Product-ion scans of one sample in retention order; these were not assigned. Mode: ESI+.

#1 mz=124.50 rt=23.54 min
data = {108.0833: 100, 122.0979: 58, 73.0651: 55, 72.0800: 49, 60.0449: 43, 78.0316: 36, 79.0376: 32, 68.0557: 30, 109.0128: 26, 120.0810: 25, 109.0800: 24, 121.0854: 23, 77.0396: 22, 92.0501: 20, 100.0760: 16, 111.0750: 14, 93.0587: 13, 70.0648: 11}

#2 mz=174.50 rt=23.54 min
data = {158.1560: 100, 121.0842: 26, 102.0949: 20, 156.0827: 20, 107.0816: 18, 152.1464: 17, 57.0711: 14, 149.0251: 12, 167.1052: 11, 117.0659: 11, 135.1011: 10, 132.0821: 10, 82.0680: 10, 171.1511: 9, 158.1001: 8, 153.1325: 8, 136.1191: 8, 73.0657: 6}

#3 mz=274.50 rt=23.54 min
data = {149.0223: 100, 123.1082: 18, 95.0848: 15, 163.1095: 8, 150.0255: 8, 67.0524: 4}

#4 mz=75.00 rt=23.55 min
data = {60.0443: 100, 59.0585: 24, 72.0820: 21, 72.0452: 12, 69.0420: 6, 53.0385: 6, 70.0660: 5}

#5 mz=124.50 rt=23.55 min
data = {108.0796: 100, 122.0966: 86, 109.0109: 57, 106.0640: 56, 59.0484: 52, 120.0795: 40, 60.0459: 38, 80.0490: 32, 79.0614: 32, 72.0784: 31, 118.0622: 28, 117.0588: 25, 107.0727: 24, 114.0943: 22, 92.0529: 20, 91.0564: 20, 65.0402: 19, 100.0776: 18}

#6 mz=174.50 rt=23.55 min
data = {158.1522: 100, 149.0242: 34, 152.1426: 19, 120.0407: 18, 170.0922: 17, 135.1049: 15, 95.0844: 15, 159.1544: 14, 117.0562: 13, 115.0508: 12, 57.0676: 11, 172.1150: 11, 171.1012: 11, 161.1028: 11, 156.0820: 11, 132.0750: 10, 158.0920: 9, 169.0954: 8}

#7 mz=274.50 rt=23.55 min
data = {149.0239: 100, 251.1937: 41, 205.0886: 9, 67.0521: 8, 95.0844: 6, 155.1065: 4}

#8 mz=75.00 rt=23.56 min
data = {60.0447: 100, 51.0226: 22, 58.0348: 19, 70.0668: 19, 53.0379: 18, 61.0465: 18, 59.0502: 12, 72.0437: 11, 67.0539: 8}

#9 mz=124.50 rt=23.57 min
data = {122.0968: 100, 94.0572: 66, 106.0649: 61, 72.0781: 60, 81.0684: 45, 109.0851: 44, 109.0051: 44, 79.0501: 43, 60.0449: 39, 93.0587: 38, 107.0752: 35, 73.0661: 31, 59.0504: 30, 102.0901: 28, 54.0328: 25, 77.0375: 25, 78.0326: 20, 120.0793: 19}

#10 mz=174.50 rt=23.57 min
data = {158.1529: 100, 130.0617: 38, 169.0844: 27, 159.1553: 22, 117.0567: 20, 132.0759: 17, 163.1170: 16, 170.0977: 12, 151.1102: 11, 91.0515: 11, 131.0739: 11, 158.1009: 11, 81.0680: 10, 115.0548: 10, 172.1160: 10, 164.1192: 10, 156.0771: 9, 57.0687: 8}

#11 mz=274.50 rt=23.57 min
data = {149.0247: 100, 205.0945: 11, 57.0750: 9, 119.0902: 9}

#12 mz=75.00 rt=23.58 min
data = {60.0438: 100, 59.0522: 18, 65.0380: 13, 52.9998: 9, 51.0225: 7, 72.0755: 7}

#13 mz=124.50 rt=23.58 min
data = {119.0864: 100, 108.0823: 88, 77.0384: 84, 122.0908: 69, 72.0810: 66, 73.0632: 62, 106.0666: 61, 97.0635: 58, 100.0767: 55, 71.0684: 49, 67.0404: 48, 61.0352: 46, 93.0557: 42, 118.0561: 40, 78.0328: 36, 65.0387: 36, 79.0539: 32, 60.0405: 26}

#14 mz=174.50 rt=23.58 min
data = {158.1528: 100, 152.1399: 33, 165.1030: 33, 107.0693: 23, 172.1028: 19, 170.0940: 19, 163.1130: 19, 103.0613: 19, 150.1223: 18, 67.0516: 15, 57.0697: 14, 156.0728: 14, 134.0640: 13, 130.0653: 12, 123.1200: 12, 73.0615: 11, 91.0452: 10, 102.0910: 9}

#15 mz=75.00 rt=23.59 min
data = {60.0435: 100, 59.0563: 29, 51.0199: 18, 70.0674: 14, 61.0385: 13, 58.0270: 13, 55.0529: 9, 72.0444: 7, 60.0824: 6, 53.0379: 6, 67.0546: 5}

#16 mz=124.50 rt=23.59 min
data = {107.0682: 100, 122.0956: 100, 93.0562: 97, 60.0443: 83, 77.0364: 68, 72.0798: 54, 73.0649: 49, 106.0631: 48, 78.0366: 36, 65.0384: 35, 108.0815: 35, 121.0852: 33, 109.0079: 24, 59.0477: 23, 120.0857: 22, 120.0608: 22, 110.0978: 21, 102.0909: 20}

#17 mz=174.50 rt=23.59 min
data = {158.1514: 100, 77.0438: 12, 170.1004: 12, 163.0383: 12, 158.0984: 12, 157.0940: 12, 149.0232: 11, 70.0636: 10, 159.1603: 9, 150.0998: 9, 134.0673: 8, 131.0787: 8, 93.0586: 7, 152.1474: 6, 59.0502: 5, 123.0706: 5}

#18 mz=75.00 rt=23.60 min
data = {60.0435: 100, 70.0623: 33, 65.0363: 20, 59.0545: 19, 51.0244: 18, 60.0802: 15, 61.0385: 8, 53.0364: 5, 69.0447: 4}

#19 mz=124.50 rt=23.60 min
data = {108.0810: 100, 122.0961: 73, 79.0560: 63, 100.0775: 61, 106.0627: 44, 93.0618: 39, 109.0125: 37, 60.0441: 34, 67.0539: 31, 120.0793: 30, 121.0733: 28, 78.0347: 27, 65.0384: 27, 72.0837: 26, 73.0650: 24, 77.0391: 22, 91.0488: 22, 114.0791: 22}

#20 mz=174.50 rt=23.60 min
data = {158.1540: 100, 158.0951: 31, 152.1444: 15, 149.0271: 15, 102.0908: 12, 153.1375: 12, 135.1052: 11, 159.1591: 11, 92.0545: 9, 170.0939: 6, 93.0599: 5}

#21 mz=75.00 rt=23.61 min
data = {60.0446: 100, 61.0432: 15, 72.0859: 14, 59.0604: 11, 56.0518: 9, 53.0408: 6, 70.0659: 5}

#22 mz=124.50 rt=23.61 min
data = {73.0648: 100, 78.0389: 93, 122.0984: 91, 93.0594: 75, 108.0831: 72, 77.0394: 65, 114.0896: 41, 72.0808: 40, 60.0453: 33, 113.1007: 33, 109.0112: 33, 102.0401: 31, 97.0665: 30, 91.0546: 30, 65.0412: 28, 79.0528: 28, 59.0495: 24, 103.0541: 24}

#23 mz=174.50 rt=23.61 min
data = {158.1561: 100, 165.1192: 38, 132.0813: 29, 159.1591: 21, 102.0909: 17, 164.1516: 14, 157.0850: 14, 156.0681: 14, 135.0993: 13, 93.0593: 11, 168.1545: 9, 73.0632: 9, 163.0335: 9, 149.0229: 9, 57.0681: 8, 128.0709: 8, 121.0360: 8, 67.0562: 6}

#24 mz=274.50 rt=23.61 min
data = {149.0267: 100, 205.0803: 19, 150.0253: 17, 132.0845: 16, 107.0824: 14, 71.0838: 11, 123.1190: 8, 81.0718: 6, 55.0529: 5}

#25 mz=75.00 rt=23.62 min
data = {60.0433: 100, 59.0605: 27, 70.0659: 19, 53.0393: 16, 61.0439: 16, 72.0451: 16, 72.0803: 7, 62.9913: 6}

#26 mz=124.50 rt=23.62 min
data = {122.0954: 100, 77.0391: 77, 109.0776: 53, 79.0541: 46, 67.0444: 42, 114.0911: 41, 109.0142: 33, 73.0612: 33, 72.0789: 33, 93.0553: 28, 107.0853: 26, 65.0393: 26, 59.0477: 22, 116.1107: 21, 108.0799: 20, 60.0429: 20, 103.0484: 20, 91.0605: 18}

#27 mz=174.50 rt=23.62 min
data = {158.1515: 100, 102.0874: 26, 130.0667: 19, 158.0957: 13, 57.0671: 6, 169.0916: 6, 163.1219: 5, 149.0185: 5, 135.1157: 5, 133.0878: 5}

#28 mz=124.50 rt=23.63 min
data = {108.0799: 100, 122.0925: 83, 60.0439: 51, 72.0817: 51, 109.0101: 50, 120.0759: 39, 106.0640: 34, 118.0652: 32, 100.0767: 30, 121.0679: 26, 93.0595: 26, 73.0646: 26, 109.0791: 25, 114.0885: 22, 122.0620: 20, 65.0402: 19, 61.0384: 19, 77.0349: 18}

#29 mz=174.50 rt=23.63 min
data = {158.1528: 100, 135.1014: 22, 73.0640: 21, 172.1117: 20, 156.0773: 18, 57.0682: 15, 149.0231: 14, 152.1430: 13, 121.1012: 11, 107.0765: 11, 171.0991: 10, 158.0966: 10, 151.1222: 9, 72.0436: 9, 170.0928: 8, 102.0929: 8, 163.0371: 6, 69.0670: 4}

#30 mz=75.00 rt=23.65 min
data = {60.0442: 100, 59.0599: 15, 61.0408: 14, 69.0430: 10, 72.0799: 9}

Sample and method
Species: Homo sapiens
Acquired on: TripleTOF 5600+
Study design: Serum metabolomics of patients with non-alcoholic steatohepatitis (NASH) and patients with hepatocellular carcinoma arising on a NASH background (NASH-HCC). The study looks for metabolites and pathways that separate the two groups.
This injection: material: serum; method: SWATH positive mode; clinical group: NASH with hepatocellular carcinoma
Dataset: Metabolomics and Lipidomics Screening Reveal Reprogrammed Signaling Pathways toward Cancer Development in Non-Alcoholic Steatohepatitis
